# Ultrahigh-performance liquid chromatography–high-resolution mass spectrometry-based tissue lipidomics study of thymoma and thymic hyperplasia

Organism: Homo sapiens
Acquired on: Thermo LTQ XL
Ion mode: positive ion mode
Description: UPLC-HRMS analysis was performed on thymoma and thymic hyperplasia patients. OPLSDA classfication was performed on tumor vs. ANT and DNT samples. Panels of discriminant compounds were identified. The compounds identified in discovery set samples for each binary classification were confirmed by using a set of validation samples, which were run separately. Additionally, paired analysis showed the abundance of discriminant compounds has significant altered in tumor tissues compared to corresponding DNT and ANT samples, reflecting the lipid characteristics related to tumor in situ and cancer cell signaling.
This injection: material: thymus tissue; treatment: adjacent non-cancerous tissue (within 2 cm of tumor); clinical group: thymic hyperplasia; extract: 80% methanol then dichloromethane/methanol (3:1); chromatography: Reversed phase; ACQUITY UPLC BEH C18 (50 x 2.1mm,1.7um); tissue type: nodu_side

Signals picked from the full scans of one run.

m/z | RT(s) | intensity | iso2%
110.059 | 298 | 1.4e4 | -
698.179 | 298 | 8.5e3 | -
547.517 | 300 | 4.1e3 | -
658.621 | 300 | 3.6e3 | -
652.632 | 300 | 3.1e3 | -
144.101 | 302 | 1.2e4 | -
460.267 | 302 | 9.3e3 | -
574.532 | 302 | 4.4e3 | -
686.553 | 302 | 3.9e3 | -
642.499 | 303 | 2.4e4 | 26
431.382 | 303 | 2.9e3 | -
136.061 | 304 | 5.9e3 | -
112.075 | 305 | 5.5e3 | -
701.557 | 307 | 2.9e4 | 7
626.213 | 307 | 2.1e4 | 24
654.244 | 307 | 9.7e3 | 26
130.158 | 309 | 2.4e4 | -
754.535 | 309 | 2.9e3 | -
111.091 | 310 | 6.1e4 | -
668.514 | 310 | 1.1e4 | 27
830.566 | 311 | 1.2e4 | -
109.075 | 312 | 6.5e3 | -
131.117 | 312 | 4.4e3 | -
126.054 | 313 | 8.3e3 | -
146.173 | 313 | 3.8e3 | -
324.216 | 314 | 3.5e4 | -
572.486 | 314 | 1.1e4 | -
150.112 | 316 | 7.1e3 | -
667.631 | 317 | 4.5e3 | -
754.558 | 319 | 4.4e3 | -
698.497 | 320 | 3.1e4 | 8
878.280 | 320 | 1.6e4 | 47
141.113 | 320 | 1.4e4 | -
196.154 | 320 | 6.3e3 | -
850.248 | 321 | 2.8e4 | 44
210.196 | 323 | 5.0e3 | -
1153.717 | 325 | 9.2e3 | -
628.584 | 325 | 6.4e3 | -
860.563 | 325 | 3.1e3 | -
730.536 | 326 | 3.8e4 | 6
856.581 | 326 | 2.9e3 | -
134.986 | 327 | 9.3e3 | -
510.486 | 327 | 5.8e3 | -
788.519 | 328 | 9.3e3 | -
294.981 | 328 | 7.0e3 | -
522.147 | 328 | 3.9e3 | -
338.341 | 330 | 2.0e4 | -
502.314 | 330 | 4.3e3 | -
398.985 | 330 | 3.6e3 | -
677.556 | 330 | 3.3e3 | -
494.967 | 330 | 2.8e3 | -
355.367 | 330 | 2.8e3 | -
384.346 | 331 | 4.2e4 | -
384.934 | 331 | 2.2e4 | -
265.007 | 331 | 1.5e4 | -
487.038 | 331 | 9.9e3 | -
378.999 | 331 | 9.4e3 | -
623.606 | 331 | 8.0e3 | -
356.939 | 331 | 6.8e3 | -
494.563 | 331 | 5.6e3 | -
406.916 | 331 | 4.8e3 | -
514.954 | 331 | 3.1e3 | -
352.247 | 331 | 3.0e3 | -
267.982 | 332 | 2.0e4 | -
221.060 | 332 | 8.7e3 | -
196.868 | 332 | 7.5e3 | -
518.913 | 332 | 4.8e3 | -
224.956 | 332 | 4.2e3 | -
307.054 | 332 | 4.2e3 | -
318.942 | 332 | 3.9e3 | -
122.080 | 332 | 3.3e3 | -
794.988 | 332 | 3.1e3 | -
287.073 | 332 | 3.0e3 | -
244.190 | 332 | 3.0e3 | -
115.122 | 333 | 6.6e4 | -
111.091 | 333 | 5.8e4 | -
146.165 | 333 | 1.1e4 | -
283.018 | 333 | 7.3e3 | -
584.536 | 333 | 7.1e3 | -
272.937 | 333 | 5.8e3 | -
488.392 | 333 | 4.9e3 | -
1194.815 | 334 | 4.1e3 | -
331.339 | 334 | 4.0e3 | -
191.085 | 334 | 3.4e3 | -
142.026 | 334 | 3.4e3 | -
312.929 | 334 | 3.0e3 | -
429.217 | 334 | 3.0e3 | -
832.582 | 335 | 9.5e3 | -
198.745 | 337 | 4.3e3 | -
457.434 | 337 | 4.0e3 | -
554.512 | 337 | 3.3e3 | -
682.360 | 337 | 2.8e3 | -
545.458 | 338 | 6.4e3 | -
738.503 | 338 | 3.5e3 | -
386.376 | 339 | 5.9e3 | -
517.426 | 339 | 5.3e3 | -
896.626 | 339 | 5.1e3 | -
260.221 | 339 | 3.2e3 | -
600.590 | 340 | 4.1e3 | -
544.455 | 341 | 2.0e4 | -
